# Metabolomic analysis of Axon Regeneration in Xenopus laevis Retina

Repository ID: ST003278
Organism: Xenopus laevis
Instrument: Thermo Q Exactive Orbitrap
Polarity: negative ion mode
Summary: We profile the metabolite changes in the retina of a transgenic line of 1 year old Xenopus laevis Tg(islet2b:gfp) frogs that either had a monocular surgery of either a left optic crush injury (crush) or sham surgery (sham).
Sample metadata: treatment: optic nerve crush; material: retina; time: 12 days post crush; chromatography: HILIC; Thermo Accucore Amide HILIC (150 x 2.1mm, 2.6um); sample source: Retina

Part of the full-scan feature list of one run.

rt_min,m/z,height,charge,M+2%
1.62,187.8604,1.1e6,-,-
1.62,207.8363,7.7e5,-,-
1.62,205.8392,7.5e5,-,-
1.62,189.8575,6.6e5,-,-
1.62,107.9927,6.2e5,-,-
1.62,164.8353,5.4e5,-,-
1.65,91.0024,2.6e7,1,1
1.65,172.0872,1.7e7,1,-
1.65,218.0931,2.5e6,1,1
1.65,201.8015,2.3e6,1,9
1.65,134.8639,2.0e6,-,-
1.65,286.0810,1.8e6,1,-
1.65,136.8620,9.7e5,-,-
1.65,165.0004,6.0e5,1,-
1.65,92.0058,5.9e5,-,-
1.65,114.0163,5.2e5,1,4
1.65,189.8574,5.1e5,-,-
1.65,80.9735,5.0e5,-,-
1.70,91.0024,1.6e7,1,-
1.77,91.0024,1.1e7,-,-
1.79,91.0023,7.1e6,-,-
1.81,91.0024,1.6e7,-,-
1.81,134.8645,4.8e6,-,-
1.81,132.8668,4.3e6,-,-
1.81,187.8605,2.5e6,-,-
1.81,189.8576,1.6e6,-,-
1.81,155.8733,1.6e6,-,-
1.81,160.8412,1.2e6,-,-
1.81,162.8383,1.2e6,-,-
1.81,136.8621,1.0e6,-,-
1.81,190.9280,5.1e5,-,-
1.81,216.8768,4.7e5,-,-
1.88,91.0023,9.0e6,-,-
1.88,136.8619,6.2e5,-,-
1.93,91.0024,1.7e7,-,-
1.93,223.7980,1.6e6,1,43
1.95,172.0871,8.5e6,-,-
1.95,132.8667,4.9e6,-,-
1.95,112.9844,2.4e6,-,-
1.95,134.8639,1.8e6,-,-
1.95,221.8001,1.2e6,1,-
1.95,136.8620,1.1e6,-,-
1.95,214.8796,6.9e5,-,-
1.96,91.0023,1.9e7,-,-
1.96,155.8733,1.8e6,1,30
1.96,187.8604,1.8e6,1,65
1.96,286.0811,1.3e6,1,-
1.96,235.0835,1.2e6,-,-
1.98,91.0024,2.6e7,-,-
1.98,134.8643,5.0e6,-,-
1.98,160.8412,1.5e6,1,91
1.98,164.8354,4.7e5,-,-
2.03,112.9844,2.1e6,-,-
2.05,91.0023,1.9e7,1,-
2.07,91.0023,2.2e7,1,-
2.07,197.8074,4.8e6,1,49
2.07,195.8103,3.7e6,-,-
2.07,162.8382,6.6e5,-,-
2.07,201.8015,4.7e5,1,8
2.14,91.0024,6.6e7,-,-
2.14,112.9844,4.1e6,-,-
2.14,218.0932,3.2e6,-,-
2.14,241.7577,1.8e6,1,62
2.14,80.9736,1.1e6,-,-
2.14,239.7602,1.1e6,-,-
2.14,208.0643,9.3e5,1,30
2.14,134.8639,8.2e5,-,-
2.14,124.9233,7.4e5,-,-
2.14,126.9212,7.3e5,-,-
2.14,222.7645,6.7e5,-,-
2.14,78.9176,5.7e5,-,-
2.14,80.9155,5.4e5,-,-
2.14,134.8650,5.3e5,-,-
2.14,160.8412,5.3e5,-,-
2.14,158.9902,5.2e5,-,-
2.14,82.9707,4.5e5,-,-
2.19,91.0023,5.7e7,-,-
2.21,91.0023,5.3e7,-,-
2.30,91.0023,7.6e7,-,-
2.33,134.8638,6.6e5,-,-
2.35,80.9735,1.6e6,-,-
2.35,186.1030,8.4e5,1,-
2.35,220.7664,4.8e5,-,-
2.37,91.0023,1.2e8,-,-
2.40,91.0023,3.1e8,-,-
2.40,112.9844,5.4e6,-,-
2.40,132.8668,4.0e6,-,-
2.40,178.8147,3.5e6,-,-
2.40,176.8166,2.4e6,-,-
2.40,160.8411,2.3e6,-,-
2.40,134.8638,2.3e6,-,-
2.40,162.8382,2.1e6,-,-
2.40,187.8603,1.4e6,-,-
2.40,222.7645,1.3e6,-,-
2.40,155.8732,1.3e6,-,-
2.40,223.7983,1.1e6,1,60
2.40,267.7482,1.0e6,-,-
2.40,224.7625,9.0e5,-,-
2.40,180.8128,8.0e5,-,-
2.40,189.8574,7.7e5,-,-
